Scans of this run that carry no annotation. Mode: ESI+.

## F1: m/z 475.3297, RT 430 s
85.105   0.01
89.063   0.04
133.092   0.05
144.083   0.02
177.121   0.02
207.065   0.01
233.080   0.01
251.093   0.02
277.110   0.01
289.177   0.01
333.205   0.01
450.307   0.01
450.807   0.01
472.321   0.25
472.822   0.17
473.368   1.00
473.826   0.01
475.330   0.96

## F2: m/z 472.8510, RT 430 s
85.105   0.20
89.064   0.70
133.092   1.00
144.084   0.27
177.121   0.62
207.064   0.13
233.082   0.17
251.094   0.26
277.110   0.36
289.176   0.14
333.205   0.28
339.238   0.14
371.229   0.13
375.219   0.14
377.228   0.13
419.247   0.18
450.307   0.28
471.324   0.44

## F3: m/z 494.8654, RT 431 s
89.064   0.69
133.092   1.00
144.084   0.32
155.018   0.56
177.120   0.49
221.149   0.18
241.227   0.24
251.092   0.20
277.109   0.18
289.176   0.24
331.190   0.15
333.204   0.20
375.219   0.15
472.325   0.19
492.321   0.18
492.823   0.15
493.264   0.21
493.348   0.16

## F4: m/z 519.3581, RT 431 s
85.105   0.01
89.064   0.03
133.091   0.05
144.082   0.02
166.096   0.01
177.121   0.02
188.111   0.01
251.093   0.01
289.176   0.01
333.205   0.01
377.230   0.01
419.247   0.01
494.332   0.01
516.350   0.13
516.851   0.10
517.396   0.53
517.851   0.01
519.359   1.00

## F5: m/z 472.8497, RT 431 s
71.088   0.21
85.105   0.39
89.063   0.84
133.091   1.00
144.083   0.29
177.120   0.59
221.149   0.26
233.080   0.24
251.091   0.34
277.107   0.41
289.175   0.25
321.137   0.20
333.201   0.27
375.215   0.28
397.289   0.27
450.309   0.45
450.803   0.21
471.347   0.54

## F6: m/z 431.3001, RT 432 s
89.063   0.04
133.092   0.03
163.037   0.02
207.062   0.06
225.075   0.02
227.115   0.01
233.080   0.04
251.090   0.06
277.108   0.06
321.135   0.03
406.276   0.04
406.778   0.04
409.196   0.02
428.292   0.45
428.793   0.39
429.338   1.00
429.796   0.03
431.300   0.50

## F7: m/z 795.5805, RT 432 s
133.092   0.01
793.565   0.01
795.581   1.00

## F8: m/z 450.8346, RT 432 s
85.104   0.32
89.063   0.91
133.092   1.00
144.084   0.21
177.121   0.42
207.061   0.45
233.080   0.56
241.229   0.30
251.092   0.83
277.109   0.71
289.171   0.23
296.202   0.23
303.123   0.27
321.137   0.25
333.200   0.33
357.296   0.25
428.294   0.63
428.792   0.25

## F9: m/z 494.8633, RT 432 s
85.105   0.21
89.063   0.69
133.091   1.00
144.083   0.28
155.017   0.35
177.119   0.52
221.150   0.15
241.228   0.23
251.091   0.31
277.108   0.29
289.173   0.17
333.203   0.19
375.216   0.12
472.320   0.27
472.819   0.13
492.321   0.21
492.818   0.20
493.259   0.12

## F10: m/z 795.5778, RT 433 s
133.091   0.01
793.563   0.01
795.578   1.00

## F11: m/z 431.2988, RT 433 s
89.063   0.08
133.091   0.07
161.073   0.03
163.034   0.03
189.052   0.03
207.063   0.07
233.080   0.06
251.090   0.12
277.107   0.08
321.135   0.05
406.274   0.07
406.779   0.05
428.290   0.65
428.792   0.63
429.295   0.21
429.336   1.00
429.796   0.05
431.299   0.59

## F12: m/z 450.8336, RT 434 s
71.089   0.20
85.103   0.20
89.063   0.89
133.092   1.00
144.082   0.23
145.024   0.19
163.033   0.18
177.118   0.33
183.085   0.17
207.063   0.42
233.079   0.46
251.090   0.94
277.107   0.74
321.130   0.18
333.205   0.19
365.166   0.25
428.292   0.74
428.794   0.50

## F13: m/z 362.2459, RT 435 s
145.023   0.03
161.071   0.06
163.034   0.07
181.044   0.06
183.086   0.05
189.051   0.05
205.099   0.03
207.061   0.18
227.112   0.04
233.079   0.13
249.127   0.04
251.089   0.25
271.139   0.05
277.106   0.19
321.134   0.06
340.233   0.14
340.732   0.04
362.246   1.00

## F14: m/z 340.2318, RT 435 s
105.037   0.05
145.023   0.05
161.072   0.11
163.034   0.11
163.081   0.06
181.044   0.07
183.083   0.05
189.050   0.06
205.099   0.04
207.061   0.22
227.112   0.08
233.078   0.18
249.127   0.06
251.090   0.27
277.108   0.21
318.219   0.14
321.133   0.09
340.233   1.00

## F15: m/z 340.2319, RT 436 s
105.037   0.07
145.022   0.04
161.071   0.09
163.034   0.08
163.082   0.06
181.045   0.06
183.085   0.06
189.051   0.07
205.099   0.07
207.062   0.20
227.112   0.05
233.079   0.16
249.127   0.06
251.090   0.26
277.106   0.24
318.219   0.15
321.135   0.09
340.232   1.00

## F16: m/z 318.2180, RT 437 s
145.023   0.08
149.066   0.08
150.069   0.07
161.071   0.22
163.034   0.14
181.045   0.15
183.085   0.14
189.051   0.15
205.099   0.12
207.062   0.33
225.072   0.05
227.113   0.09
233.079   0.23
251.089   0.45
277.106   0.35
296.206   0.15
303.123   0.06
318.218   1.00

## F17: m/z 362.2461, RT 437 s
145.024   0.04
161.071   0.04
163.034   0.08
181.046   0.04
183.085   0.04
189.052   0.05
205.098   0.04
207.062   0.17
227.113   0.04
233.080   0.15
249.129   0.04
251.090   0.24
271.142   0.04
277.107   0.16
321.135   0.06
340.234   0.13
340.735   0.05
362.247   1.00

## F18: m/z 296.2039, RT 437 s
100.994   0.05
119.005   0.05
126.050   0.05
139.057   0.09
145.023   0.12
161.071   0.34
163.034   0.27
181.045   0.21
183.085   0.33
189.052   0.22
205.100   0.18
207.063   0.48
225.073   0.09
233.078   0.30
251.090   0.56
274.191   0.08
277.107   0.29
296.205   1.00

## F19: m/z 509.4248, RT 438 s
71.088   0.10
85.105   0.27
89.063   1.00
99.121   0.07
133.091   0.96
134.093   0.07
177.119   0.42
251.090   0.09
274.191   0.20
289.173   0.07
296.204   0.16
318.218   0.09
327.215   0.11
333.202   0.15
340.234   0.10
377.230   0.07
483.810   0.07
507.350   0.21

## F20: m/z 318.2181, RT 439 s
139.058   0.04
149.065   0.08
150.069   0.06
161.071   0.17
163.034   0.17
181.045   0.10
183.085   0.12
189.050   0.10
205.099   0.11
207.062   0.33
225.074   0.07
227.112   0.09
233.078   0.21
251.089   0.44
277.107   0.28
296.204   0.10
296.706   0.06
318.219   1.00

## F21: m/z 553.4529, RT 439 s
71.089   0.07
85.104   0.18
89.063   0.80
113.137   0.05
117.094   0.06
133.091   1.00
134.095   0.05
177.119   0.38
296.204   0.13
318.219   0.21
318.722   0.07
340.232   0.15
340.735   0.08
362.246   0.08
371.241   0.09
504.349   0.06
519.354   0.06
551.378   0.06

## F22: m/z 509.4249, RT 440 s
71.088   0.18
85.104   0.31
89.063   1.00
97.105   0.07
133.091   0.95
134.094   0.09
177.119   0.43
251.092   0.11
274.191   0.21
289.172   0.06
296.202   0.16
296.707   0.10
318.219   0.14
327.212   0.11
333.201   0.12
340.235   0.07
483.308   0.11
507.347   0.09

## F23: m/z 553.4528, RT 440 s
71.088   0.08
85.104   0.17
89.063   0.77
97.105   0.06
111.120   0.05
133.091   1.00
134.094   0.09
177.119   0.43
183.216   0.06
221.147   0.06
296.204   0.14
296.706   0.08
318.219   0.21
318.718   0.06
340.232   0.14
340.735   0.07
362.246   0.07
371.241   0.09

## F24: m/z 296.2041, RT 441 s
100.994   0.06
119.007   0.07
139.059   0.10
145.023   0.12
161.071   0.30
163.033   0.22
181.046   0.19
183.085   0.22
189.051   0.16
205.098   0.17
207.062   0.63
225.071   0.09
233.078   0.33
251.089   0.50
252.092   0.05
274.191   0.12
277.106   0.44
296.204   1.00

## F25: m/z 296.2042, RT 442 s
119.005   0.07
137.017   0.07
139.056   0.13
145.023   0.14
148.063   0.07
161.071   0.34
163.034   0.25
181.046   0.21
183.085   0.27
189.050   0.20
205.099   0.19
207.062   0.56
225.074   0.10
233.078   0.36
251.090   0.60
274.190   0.10
277.106   0.43
296.204   1.00

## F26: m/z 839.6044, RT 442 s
133.091   0.01
836.655   0.01
839.604   1.00

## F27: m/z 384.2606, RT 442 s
161.071   0.04
163.035   0.05
181.043   0.03
183.084   0.04
189.051   0.05
205.099   0.04
207.062   0.13
233.079   0.09
251.089   0.14
277.106   0.15
293.153   0.03
303.121   0.03
321.133   0.07
340.235   0.02
362.246   0.10
362.748   0.04
365.160   0.04
384.261   1.00

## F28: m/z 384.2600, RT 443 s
139.056   0.02
161.070   0.04
163.033   0.05
181.045   0.04
183.086   0.04
189.049   0.04
205.098   0.03
207.062   0.15
225.073   0.03
233.078   0.10
251.089   0.20
277.106   0.16
293.155   0.04
321.134   0.06
362.247   0.12
362.747   0.06
365.162   0.04
384.260   1.00

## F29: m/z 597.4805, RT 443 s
71.088   0.08
85.104   0.18
89.063   0.78
133.091   1.00
134.095   0.08
177.119   0.43
183.218   0.12
318.219   0.15
340.233   0.20
340.734   0.10
362.247   0.26
362.749   0.11
384.260   0.15
384.762   0.11
415.271   0.07
531.408   0.09
548.378   0.09
594.411   0.07

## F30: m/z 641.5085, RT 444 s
85.103   0.13
89.063   0.61
113.137   0.09
133.091   1.00
134.093   0.09
177.119   0.46
183.219   0.09
325.212   0.32
337.117   0.21
340.234   0.19
362.247   0.21
362.747   0.09
384.261   0.12
406.274   0.13
428.291   0.09
575.438   0.10
592.404   0.10
638.442   0.10

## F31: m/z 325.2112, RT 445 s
105.076   0.02
107.090   0.01
147.125   0.01
149.055   0.02
189.052   0.01
197.020   0.03
205.103   0.02
207.061   0.02
225.070   0.02
233.078   0.02
241.111   0.01
251.094   0.01
269.145   0.12
321.135   0.02
325.211   1.00

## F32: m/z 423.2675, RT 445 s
89.063   0.01
133.091   0.01
134.989   0.11
153.000   0.41
154.004   0.01
162.985   0.33
163.989   0.02
180.997   1.00
182.000   0.05
183.001   0.01
199.008   0.14
237.062   0.05
255.072   0.02
311.138   0.01

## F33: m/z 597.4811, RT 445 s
71.088   0.08
85.105   0.19
89.063   0.66
117.095   0.07
133.091   0.94
134.094   0.10
177.119   0.41
183.217   0.11
318.218   0.19
340.232   0.20
340.734   0.07
362.249   0.16
362.748   0.09
384.261   1.00
384.763   0.37
385.264   0.08
531.408   0.08
548.378   0.10

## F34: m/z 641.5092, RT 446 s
85.104   0.14
89.063   0.73
117.096   0.08
133.091   1.00
177.119   0.42
183.218   0.15
221.148   0.10
270.326   0.10
325.211   0.26
337.119   0.18
340.233   0.15
362.248   0.12
428.290   0.69
428.790   0.30
429.291   0.09
575.435   0.14
592.405   0.11
638.441   0.11

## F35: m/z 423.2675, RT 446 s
89.062   0.01
106.993   0.01
134.989   0.13
153.000   0.48
154.004   0.02
162.985   0.35
163.989   0.02
180.996   1.00
182.000   0.05
183.001   0.01
199.008   0.13
237.061   0.04
255.073   0.01
311.138   0.01

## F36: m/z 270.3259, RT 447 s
136.934   0.08
136.994   0.08
154.948   0.09
161.071   0.09
174.953   0.14
190.951   0.09
192.965   0.39
208.959   0.10
210.976   0.65
226.972   0.15
228.987   1.00
239.045   0.09
244.983   0.10
246.998   0.11
249.030   0.09
257.055   0.27
267.041   0.19
270.327   0.40

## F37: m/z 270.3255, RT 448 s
145.999   0.12
154.947   0.11
172.958   0.09
174.953   0.17
192.964   0.40
207.061   0.10
208.960   0.11
210.975   0.81
226.971   0.21
228.987   1.00
239.044   0.13
244.981   0.08
246.998   0.09
249.031   0.09
254.966   0.09
257.056   0.22
267.039   0.22
270.326   0.26

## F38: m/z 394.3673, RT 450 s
71.087   0.12
85.105   0.26
89.063   1.00
90.068   0.07
107.075   0.09
133.090   0.98
139.058   0.08
151.102   0.21
177.119   0.18
183.219   0.08
195.130   0.95
196.133   0.07
207.060   0.07
230.161   0.19
233.080   0.10
252.178   0.08
377.337   0.19
391.770   0.14

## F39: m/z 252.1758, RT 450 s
100.994   0.25
119.006   0.21
126.048   0.36
137.017   0.15
139.057   0.56
145.022   0.39
148.061   0.28
161.071   0.73
163.034   0.85
181.045   0.59
189.050   0.43
192.964   0.09
207.062   1.00
210.976   0.11
225.072   0.13
228.984   0.10
233.078   0.47
252.177   0.20

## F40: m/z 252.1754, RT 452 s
100.995   0.23
119.005   0.27
126.048   0.27
135.052   0.13
137.017   0.16
139.056   0.48
145.022   0.34
148.063   0.34
161.018   0.10
161.070   0.80
163.034   1.00
181.044   0.68
189.049   0.39
207.062   0.92
225.072   0.18
233.079   0.57
234.083   0.11
252.176   0.22

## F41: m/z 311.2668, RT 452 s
83.089   0.07
105.037   0.18
149.063   0.45
191.078   0.11
197.113   0.05
217.100   0.05
230.156   0.05
247.159   0.05
261.128   0.05
278.262   0.06
311.266   1.00

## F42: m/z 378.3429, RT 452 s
71.088   0.18
85.103   0.36
89.062   1.00
90.066   0.08
107.073   0.12
113.137   0.07
133.091   0.58
151.102   0.11
157.105   0.05
160.131   0.05
177.121   0.10
195.129   0.33
196.134   0.06
245.081   0.05
277.105   0.05
337.209   0.05

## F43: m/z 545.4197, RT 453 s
318.218   0.01
487.376   0.01
503.342   0.01
543.403   0.02
545.420   1.00

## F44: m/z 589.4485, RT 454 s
409.358   0.01
531.408   0.01
547.372   0.01
587.433   0.02
589.448   1.00

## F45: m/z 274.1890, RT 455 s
100.993   0.11
119.005   0.20
139.056   0.30
145.022   0.20
148.062   0.17
161.071   0.89
163.034   0.75
181.045   0.36
183.085   0.63
189.050   0.36
205.047   0.08
207.062   1.00
208.063   0.09
225.070   0.12
233.077   0.58
251.088   0.79
252.176   0.10
274.190   0.94

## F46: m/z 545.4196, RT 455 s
487.377   0.01
503.342   0.01
543.404   0.02
545.420   1.00

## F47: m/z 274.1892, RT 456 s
100.994   0.15
119.006   0.17
126.048   0.18
139.057   0.36
145.022   0.25
148.062   0.29
161.070   0.88
163.033   0.77
181.045   0.54
183.084   0.78
189.049   0.32
207.060   1.00
208.064   0.11
225.071   0.25
233.078   0.62
251.089   0.95
252.092   0.12
274.189   0.75

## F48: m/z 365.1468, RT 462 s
177.013   0.05
215.030   0.08
219.027   0.05
233.076   0.07
251.088   0.05
294.286   0.07
362.748   0.05
363.320   0.05
365.146   1.00

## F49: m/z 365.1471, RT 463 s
207.062   0.05
294.288   0.12
365.145   1.00

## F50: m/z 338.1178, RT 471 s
98.977   0.61
116.988   0.25
135.000   0.24
145.103   0.19
159.002   0.27
177.012   0.68
215.029   0.17
338.118   1.00

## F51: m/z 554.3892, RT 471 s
89.061   0.01
117.091   0.01
133.090   0.02
175.140   0.01
177.116   0.01
259.184   0.01
313.207   0.01
327.214   0.01
389.263   0.01
551.383   0.03
551.883   0.01
552.384   0.01
554.388   1.00

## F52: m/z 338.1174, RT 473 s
98.977   0.36
107.088   0.14
116.992   0.16
158.998   0.50
338.118   1.00

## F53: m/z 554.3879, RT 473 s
117.095   0.01
133.089   0.01
177.119   0.01
331.218   0.01
447.305   0.01
505.343   0.01
551.388   0.03
551.881   0.02
552.389   0.01
554.388   1.00

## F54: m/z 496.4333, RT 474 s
89.062   0.22
133.088   0.30
155.013   0.12
177.117   0.11
221.142   0.05
261.114   0.08
283.185   0.11
327.078   0.11
383.141   0.41
384.148   0.07
439.204   1.00
440.208   0.18
441.223   0.09
477.346   0.18
478.357   0.05
493.353   0.12
494.347   0.12
494.416   0.05

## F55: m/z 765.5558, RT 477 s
89.062   0.01
133.090   0.01
337.116   0.01
449.314   0.11
450.316   0.03
464.291   0.01
761.562   0.01
762.504   0.01
763.525   0.02
765.555   1.00

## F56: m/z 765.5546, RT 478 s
133.090   0.01
337.112   0.01
449.314   0.07
450.319   0.02
762.517   0.01
763.515   0.01
765.554   1.00

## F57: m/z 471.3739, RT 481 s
95.086   0.02
113.026   0.03
121.104   0.02
185.016   0.02
251.054   0.06
261.115   0.02
307.116   0.07
339.280   0.01
363.180   0.07
369.323   0.05
370.332   0.02
411.335   0.08
412.342   0.03
413.338   0.03
453.345   0.01
468.367   0.02
469.359   0.06
471.376   1.00

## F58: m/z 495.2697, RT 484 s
89.062   0.24
133.089   0.17
177.116   0.08
283.182   0.08
329.095   0.07
363.180   0.09
365.199   0.22
366.210   0.08
383.139   0.11
385.160   0.21
393.195   0.06
429.344   0.06
439.202   0.23
441.222   0.81
442.230   0.10
493.258   0.06
493.342   1.00
495.270   0.76

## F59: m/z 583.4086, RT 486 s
89.062   0.01
117.093   0.01
133.089   0.01
175.136   0.01
177.117   0.01
267.164   0.01
505.345   0.01
580.398   0.01
580.899   0.01
581.303   0.01
581.398   0.01
583.409   1.00

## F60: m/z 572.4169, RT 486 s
117.094   0.83
175.137   0.31
261.115   0.67
313.208   0.28
331.217   0.18
337.113   0.86
338.117   0.14
365.144   0.36
389.261   0.40
447.300   0.35
487.349   0.15
505.316   0.13
505.350   0.37
563.392   0.24
569.408   1.00
569.891   0.37
570.417   0.54
572.420   0.43

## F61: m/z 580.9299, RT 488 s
117.093   0.80
133.088   0.27
175.135   0.77
233.180   0.42
313.209   0.48
331.217   0.60
389.257   0.74
447.302   0.67
505.349   0.44
563.388   0.52
564.386   0.28
577.354   0.40
577.397   0.56
577.896   0.90
578.392   0.95
578.889   0.33
579.355   0.67
579.401   1.00

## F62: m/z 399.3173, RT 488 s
95.086   0.04
105.037   0.03
324.329   0.04
381.323   0.05
397.304   0.36
399.318   1.00

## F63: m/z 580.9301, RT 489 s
117.093   0.17
175.135   0.14
180.993   0.38
216.995   0.11
235.006   0.30
237.056   0.12
244.993   0.14
263.001   1.00
264.006   0.10
267.162   0.10
313.206   0.09
319.064   0.17
389.259   0.13
447.304   0.11
505.346   0.14
577.398   0.10
577.885   0.18
579.384   0.18

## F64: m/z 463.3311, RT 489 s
81.071   0.02
119.087   0.02
121.105   0.02
135.121   0.02
142.061   0.02
293.148   0.03
299.916   0.02
383.326   0.02
460.332   0.02
460.367   0.03
461.333   0.62
463.329   1.00

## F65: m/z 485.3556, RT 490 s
95.088   0.02
397.303   0.02
411.336   0.03
464.405   0.03
465.405   0.02
471.355   0.03
482.293   0.04
482.334   0.03
482.408   0.08
483.389   0.20
485.358   1.00

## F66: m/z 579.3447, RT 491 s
152.998   0.06
162.982   0.08
180.994   0.46
191.016   0.04
199.006   0.08
216.994   0.07
219.012   0.07
235.006   0.39
237.059   0.08
244.990   0.22
263.002   1.00
264.006   0.08
291.069   0.03
319.066   0.14
375.127   0.07
393.142   0.05
449.204   0.07
577.392   0.04

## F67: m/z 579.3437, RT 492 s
152.999   0.08
162.983   0.08
180.994   0.51
199.004   0.08
216.994   0.08
219.011   0.09
235.006   0.38
236.010   0.04
237.057   0.10
244.991   0.19
263.001   1.00
264.004   0.10
291.069   0.04
319.065   0.14
337.076   0.04
375.130   0.04
393.140   0.07
449.206   0.09

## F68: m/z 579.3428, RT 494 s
152.997   0.07
162.983   0.07
180.994   0.49
199.004   0.07
216.994   0.09
219.011   0.08
235.006   0.36
237.057   0.09
244.990   0.20
263.001   1.00
264.004   0.10
281.011   0.04
291.071   0.04
293.121   0.04
319.066   0.16
375.130   0.05
393.139   0.05
449.205   0.07

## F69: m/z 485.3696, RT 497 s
419.190   0.02
443.318   0.03
465.349   0.02
482.288   0.03
482.384   0.02
483.376   0.08
485.365   1.00

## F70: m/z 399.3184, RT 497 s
156.144   0.05
324.331   0.04
397.302   0.25
399.316   1.00

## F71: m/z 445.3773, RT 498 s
95.088   0.07
109.102   0.04
145.106   0.04
147.122   0.05
159.119   0.04
165.093   0.07
173.099   0.05
179.073   0.06
191.117   0.05
259.038   0.04
315.106   0.07
389.180   0.07
393.366   0.06
427.368   0.07
428.379   0.05
442.332   0.14
443.342   1.00

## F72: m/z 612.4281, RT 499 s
117.094   0.01
175.136   0.01
179.072   0.01
259.041   0.01
269.143   0.02
275.034   0.01
315.103   0.02
317.181   0.01
389.262   0.01
447.308   0.01
561.258   0.01
609.352   0.01
609.420   0.03
609.862   0.01
609.929   0.01
610.356   0.01
610.430   0.01
612.430   1.00

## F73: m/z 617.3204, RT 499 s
179.072   0.11
259.040   0.14
269.142   0.24
275.034   0.06
315.104   0.28
331.098   0.09
389.178   0.14
393.981   0.06
478.000   0.12
540.020   0.26
543.249   0.10
558.029   0.09
561.257   0.11
613.435   0.07
613.934   0.30
614.439   0.24
615.454   0.13
617.321   1.00

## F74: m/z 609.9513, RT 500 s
117.093   0.53
157.127   0.19
175.136   0.44
186.128   0.23
209.062   0.40
215.135   0.31
233.181   0.24
265.122   0.24
283.266   0.39
313.208   0.25
389.262   0.37
505.346   0.29
563.388   0.36
594.475   0.19
607.350   0.23
607.432   1.00
608.422   0.60

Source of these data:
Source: Homo sapiens
Instrument: impact
Sample: material: Stool; method: C18 RP-UHPLC, positive mode, Bruker Maxis Impact
Title: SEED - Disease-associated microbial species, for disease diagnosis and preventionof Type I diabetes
